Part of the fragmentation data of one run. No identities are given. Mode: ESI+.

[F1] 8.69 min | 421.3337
93.0608 9
95.0872 9
107.0853 13
121.1005 7
125.0962 6
137.1026 7
147.1080 7
159.1075 10
161.0960 7
162.1046 7
171.1216 7
173.1331 27
175.0990 6
175.1562 9
180.9910 20
183.1143 9
189.1003 6
191.1743 15
215.1766 11
217.0986 8
217.1570 147
218.1603 26
225.1641 8
237.0508 7
239.1386 7
243.1534 10
257.1761 6
259.1909 7
293.0885 8
294.1247 10
307.2124 8
311.1202 9
325.2501 9
367.2019 7
419.3274 9
421.3280 999

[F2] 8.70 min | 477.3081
91.0593 64
163.0504 36
177.0655 36
196.9433 36
196.9762 49
196.9981 278
197.9455 26
198.0040 45
217.1599 16
229.1613 24
239.1402 34
305.1728 25
337.1468 235
338.1523 38
339.1101 27
339.1405 30
347.2148 25
355.1670 39
356.1790 12
389.8674 9
454.3215 22
457.3481 27
461.3215 37
462.4028 25
475.3053 27
475.3849 56
475.4170 43
475.5713 19
477.3023 999

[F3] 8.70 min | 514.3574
175.0141 999
176.0157 57
193.0242 68
315.1671 161
316.1754 35
455.3277 181
456.3012 59
477.2970 37

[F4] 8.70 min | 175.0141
95.0491 89
175.0120 999

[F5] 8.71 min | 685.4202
83.0600 323
87.0384 897
99.0822 491
108.0777 383
115.0694 305
117.0846 688
118.0891 359
158.1226 383
175.1271 790
176.1226 467
185.1042 299
207.1612 293
231.1614 544
233.0626 897
233.1738 999
234.1785 455
244.1843 389
245.1223 317
247.1723 461
269.0917 347
307.2637 437
337.1579 293
410.2705 329
411.3126 299
415.3097 329
425.3167 365
429.2590 293
465.3427 317
523.4750 353
531.3246 323
531.4178 353
581.3839 377
682.4594 461
682.5090 359
683.4239 377
683.4992 921

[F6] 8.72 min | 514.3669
175.0145 999
176.0187 68
193.0279 37
315.1712 242
316.1746 62
455.3293 175
456.3351 39
477.3021 30

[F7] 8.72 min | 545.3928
175.0130 16
185.0844 29
185.1101 106
185.1664 14
211.1005 18
216.8933 27
221.1410 12
253.2143 15
260.2171 25
261.1238 19
265.0504 58
265.0804 384
266.0737 48
267.0727 13
268.1418 17
268.2646 15
277.1416 16
307.1373 13
315.1897 23
321.2321 15
337.1050 14
405.2374 289
406.1795 30
406.2470 28
407.2275 14
407.2620 13
423.2862 19
455.3512 15
475.2509 18
483.9916 12
488.3334 14
542.4708 14
543.3077 12
545.3907 999

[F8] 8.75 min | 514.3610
175.0139 999
176.0173 77
193.0239 37
233.1080 32
315.1739 178
316.1780 39
455.3265 160
456.3343 68

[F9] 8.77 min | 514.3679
175.0121 999
176.0165 66
193.0307 44
193.1186 36
203.0950 39
211.1320 68
233.1172 62
315.1720 302
316.1796 39
455.3280 246
456.2862 30
456.3374 108
512.4042 36

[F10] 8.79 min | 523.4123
89.0593 67
98.9840 59
101.0990 29
145.1213 149
146.1246 15
187.0345 118
243.0990 469
244.0879 20
244.1073 27
245.1060 16
383.2542 457
384.2564 98
521.3884 29
523.4121 999

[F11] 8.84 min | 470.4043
95.0909 71
111.1232 74
121.0751 53
137.0985 45
156.9922 59
171.1103 44
173.1306 46
175.0140 999
175.0846 56
176.0200 53
191.1428 49
193.0217 52
202.1749 46
213.1603 74
218.1913 62
225.1617 52
225.2272 47
228.2418 59
237.1175 46
239.1762 42
257.2127 56
315.1699 80
383.3617 46
393.3382 44
396.3532 44
411.3407 59
411.3742 63
412.3524 47
427.3026 49
429.1536 73
429.3640 579
430.3741 208
431.3826 94
447.3794 86
450.3929 46
468.3807 44

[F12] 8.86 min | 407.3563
109.1020 793
121.0871 684
123.1156 891
133.0979 424
147.1165 836
153.1537 576
154.1434 435
164.1260 326
165.0596 597
172.1137 597
172.1326 456
173.1443 435
191.1791 456
193.1469 782
199.1483 554
201.1672 445
203.1840 999
205.2038 891
217.1985 771
223.1410 282
229.1837 445
267.2026 641
283.2257 456
297.2582 880
299.2689 652
311.2807 456
321.2488 619
337.1027 358
365.1254 282
366.2829 445
389.3283 380
389.3848 391
405.1606 511
405.1786 608
405.3175 489
405.3509 532

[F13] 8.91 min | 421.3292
95.0902 161
109.0935 209
121.0702 273
141.1449 145
146.0892 238
149.0755 45
165.1646 109
166.1131 186
180.9882 691
191.1624 103
200.1423 77
203.1775 122
217.1987 106
223.1137 164
223.1434 250
233.2298 132
237.0437 116
274.2571 135
283.2599 100
285.2707 100
293.1232 109
293.1434 173
327.2757 96
337.1345 35
367.1801 206
373.2426 84
401.3336 100
402.3402 116
419.2394 161
419.3166 106
419.3442 148
421.3272 999

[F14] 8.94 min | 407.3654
95.0898 110
109.1045 238
123.1118 79
142.9176 114
147.1120 83
151.1427 100
159.0332 89
161.1324 97
163.1409 100
166.0524 89
189.1290 102
191.1558 148
191.1780 93
201.1355 134
201.1668 148
203.1791 374
205.1967 114
215.1496 102
217.1977 183
223.0403 83
229.1966 85
230.0468 83
247.2117 89
253.1455 85
263.2267 108
269.2221 99
270.2279 134
271.2346 162
283.2476 152
329.2104 85
379.3374 83
387.3513 81
389.3326 185
389.3756 122
405.1527 106
407.3594 999

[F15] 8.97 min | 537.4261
81.0556 105
95.0523 81
98.9809 64
141.1218 88
145.1140 105
145.1292 86
182.1145 72
187.0360 109
197.1024 110
201.1649 71
219.1290 88
235.1453 72
243.0895 387
244.0606 141
244.0881 169
244.1156 76
245.1475 71
282.2917 69
285.0013 93
295.2279 79
311.1187 117
336.1783 74
337.1064 76
374.8752 79
383.2287 136
383.2530 188
387.4003 79
397.2453 190
397.2794 79
398.2336 110
398.2606 122
401.7317 105
519.3814 71
521.3990 66
535.4254 195
537.4313 999

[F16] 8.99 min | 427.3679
95.0903 70
109.1008 35
113.0673 47
113.1239 48
121.1019 41
173.0984 117
174.0991 35
179.1004 34
182.9969 40
211.2536 45
217.1937 96
221.2243 45
243.1901 42
247.2320 53
265.2607 40
269.1813 64
271.2449 31
290.2809 36
297.2227 42
309.2272 105
309.2777 999
310.2853 271
370.2369 45
409.2338 36
409.3371 170
410.3218 40
410.3605 77
411.3563 41
425.2874 40
425.3861 46

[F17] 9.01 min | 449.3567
95.0863 24
127.1358 23
168.1093 15
205.1560 17
239.1382 11
245.1906 41
253.1341 26
315.2583 25
391.1972 22
447.2340 13
447.3153 10
447.3745 23
449.3586 999

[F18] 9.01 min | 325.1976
97.1190 52
109.1000 100
165.0884 62
207.1157 83
256.2617 74
265.0874 74
289.2558 128
325.1970 999

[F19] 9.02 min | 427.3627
96.0879 149
109.0955 139
127.0461 157
150.0880 124
173.0812 126
173.1394 170
175.1117 114
191.1757 164
195.2151 106
198.9924 131
205.1931 301
206.1921 139
220.1806 137
229.1820 111
231.2030 218
239.1571 192
243.2292 134
245.2305 225
247.2012 147
247.2406 116
251.1782 139
255.1833 180
259.2398 134
260.2545 162
269.2147 116
285.1387 111
309.2758 999
310.2752 306
324.2703 116
341.2616 106
369.1411 152
407.3756 137
409.3380 367
411.3745 142
425.3412 260
425.3874 415

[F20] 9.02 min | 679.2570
157.1246 37
183.0545 31
225.1027 39
230.0435 65
267.1151 35
268.1290 52
272.1402 48
284.2588 43
313.3261 40
325.2935 31
335.2698 44
337.0125 33
337.1046 413
338.1025 160
339.1236 37
339.2054 39
365.1331 999
365.9196 38
366.0879 31
366.1340 185
367.1306 105
368.1487 36
378.3282 38
411.3556 52
421.3732 33
439.3679 39
456.3143 39
547.4296 47
626.5460 47
658.4739 38
676.4934 74
676.5245 46
677.4352 44
677.4771 46
677.5358 31

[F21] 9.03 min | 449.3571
82.9822 81
109.1030 146
139.0551 59
141.1587 41
157.0894 79
195.1362 62
230.1982 60
261.2597 47
281.1907 57
289.1765 60
307.2185 59
373.2220 82
430.3293 53
430.4181 66
447.2289 87
447.4111 21
449.3569 999

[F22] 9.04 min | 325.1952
188.1312 999
201.0835 867
267.1645 961
269.0828 923
269.1130 377
269.1434 641
323.1434 754

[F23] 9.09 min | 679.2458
97.0301 61
114.0896 55
115.0730 47
126.0850 50
155.0788 49
167.0901 53
173.1357 43
183.2034 61
203.1615 54
243.0964 59
255.2149 47
257.1400 67
272.2695 44
306.2150 45
317.1708 48
337.1056 647
338.0638 61
338.1080 184
339.0925 44
364.9717 44
365.0684 102
365.1337 999
366.0907 114
366.1315 447
367.1407 59
377.3226 46
420.2863 44
423.3329 44
518.4250 46
537.3436 44
633.4807 47
659.6315 70
676.5178 85
677.4317 63
677.4838 134
677.5414 44

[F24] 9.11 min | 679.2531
124.0790 30
125.0655 37
199.1801 59
203.1430 38
217.1967 30
221.1120 33
233.0575 30
258.2112 33
281.2372 32
283.2611 41
287.2682 37
337.0995 477
338.1053 115
339.0896 32
362.2283 32
365.0055 30
365.0434 49
365.1327 999
366.0621 64
366.1276 117
367.1078 74
367.1432 40
389.1517 32
390.2441 31
396.2520 30
407.3739 40
643.5125 33
664.4592 35
677.4822 113
677.5344 49
677.5846 43

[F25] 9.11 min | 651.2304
112.1183 42
115.0786 41
159.1147 31
177.0146 34
217.1912 33
227.1155 37
277.2169 52
293.1754 32
335.1825 43
336.9977 45
337.1016 999
338.1007 209
345.2263 35
411.3527 65
423.3442 56
423.4988 39
439.3963 64
485.3537 41
633.4267 53
648.1699 41
648.4022 37
649.3698 52
649.4315 184
649.4707 163
649.5529 47

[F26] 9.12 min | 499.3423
160.1187 129
217.1105 193
243.1065 99
261.1139 206
341.3062 121
423.1046 112
445.3286 94
475.2427 86
481.4100 86
481.7951 64
496.3240 102
496.3988 209
497.3972 91
499.3363 999

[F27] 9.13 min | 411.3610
83.0906 736
95.0810 590
97.1004 617
153.0902 372
157.1001 636
163.9204 109
165.1585 527
171.1045 481
173.0974 472
189.1545 336
212.1466 400
213.1629 536
239.1624 400
241.1861 336
245.2150 363
251.1772 445
257.1796 218
259.1319 345
267.1814 300
287.2570 472
295.1401 254
299.1761 254
409.2619 391
409.3430 999
409.4176 754

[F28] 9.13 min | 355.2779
97.0916 127
222.0532 245
255.1037 136
259.2340 40
289.1442 158
291.1927 140
297.2430 140
338.3273 90
353.2058 140
355.2776 999

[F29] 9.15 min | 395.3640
83.0823 400
95.0856 928
97.1027 709
105.0623 449
133.0785 609
145.1053 519
153.1669 579
157.0951 579
157.1106 500
159.0839 609
159.1148 629
173.1261 519
189.1658 400
193.1985 729
195.0977 349
195.1261 999
207.1490 439
221.2161 419
226.1533 389
228.1679 519
253.1972 529
255.2076 899
287.2396 429
287.2621 439
289.2819 419
299.2075 320
301.2819 469
304.2951 469
315.2973 359
337.0930 589
354.3390 419
377.2468 400
377.3423 749
379.3929 369
393.1882 379
393.3266 639

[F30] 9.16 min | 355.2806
123.0773 114
171.1171 111
200.1855 90
331.2895 138
335.1880 114
353.2634 87
355.2791 999

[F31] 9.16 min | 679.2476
101.0507 30
219.0877 34
221.1816 46
236.1617 30
267.1176 31
267.1389 30
268.1216 46
275.1619 37
283.2535 72
284.2232 44
319.2259 38
329.2674 37
337.1018 314
338.1084 162
360.7275 33
365.0490 72
365.1353 999
366.1382 140
405.3473 32
661.4376 36
676.5523 44
677.5269 42
677.6004 40

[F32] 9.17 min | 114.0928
114.0312 40
114.0471 153
114.0919 999

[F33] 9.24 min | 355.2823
88.0726 153
216.0704 105
240.0532 107
245.1963 98
321.3007 30
353.1700 71
353.2472 155
353.2841 126
355.2788 999

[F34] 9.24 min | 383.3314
83.0856 79
95.0816 25
147.1190 62
153.1504 25
158.0986 81
164.1513 65
173.1268 62
205.1867 69
212.1573 79
223.0528 65
243.1766 64
250.0035 44
295.3310 21
309.2527 107
338.3540 46
363.2975 53
366.3339 49
367.3403 78
367.3929 82
381.2646 54
381.3246 77
381.3748 45
383.3274 999

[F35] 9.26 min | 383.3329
95.0776 125
109.1044 74
137.1316 63
151.1543 87
177.1462 67
180.9905 70
185.1291 60
189.0925 50
190.1686 80
199.1336 73
225.1660 67
245.2261 39
247.2395 71
253.2034 17
309.2037 90
313.2878 45
367.2030 45
367.3085 49
381.3110 70
381.3460 55
383.3301 999

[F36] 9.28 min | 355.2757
353.0753 98
355.2728 999

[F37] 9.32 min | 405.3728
105.0315 542
139.0381 677
153.0942 999
163.0761 237
167.1158 601
183.1077 457
195.1328 880
202.1497 516
213.1361 406
267.1535 483
289.2842 424
337.0731 364
337.1108 669
343.4134 203
369.2776 432
403.3458 305
403.3747 195

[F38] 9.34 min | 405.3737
96.0977 154
105.0349 653
139.0769 509
139.1384 471
163.0663 999
181.1246 317
185.1335 874
191.9920 509
203.1528 461
209.1511 490
223.1617 548
229.1881 423
251.0308 404
251.1854 375
257.2221 317
307.2574 269
337.0733 308
337.0985 384
345.2902 432
403.2442 519

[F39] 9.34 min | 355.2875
109.1481 29
157.0797 167
279.2422 73
296.2824 95
352.6773 90
355.2893 999

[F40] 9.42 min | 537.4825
95.0798 349
111.0787 454
112.1153 342
113.0592 419
121.1042 999
123.0866 496
123.1197 342
125.1322 300
131.0807 517
139.1143 279
141.0945 433
151.1355 377
161.1004 559
162.1434 552
175.1045 356
175.1515 817
176.1517 475
179.1478 293
181.1595 531
201.0956 524
203.1676 286
203.1813 300
246.2326 279
260.2068 405
262.2505 573
262.7360 314
264.1184 321
283.2683 293
315.3090 377
355.2363 293
362.7801 363
434.3828 300
517.3340 363
518.4895 461
518.5295 335
532.1624 335

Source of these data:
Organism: Homo sapiens
Acquired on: maXis
This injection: extract: 80% methanol; material: skin swab; clinical group: deceased; treatment: decomposition of donor body outdoors; method: reverse phase C18, positive ESI, maXis II
Project: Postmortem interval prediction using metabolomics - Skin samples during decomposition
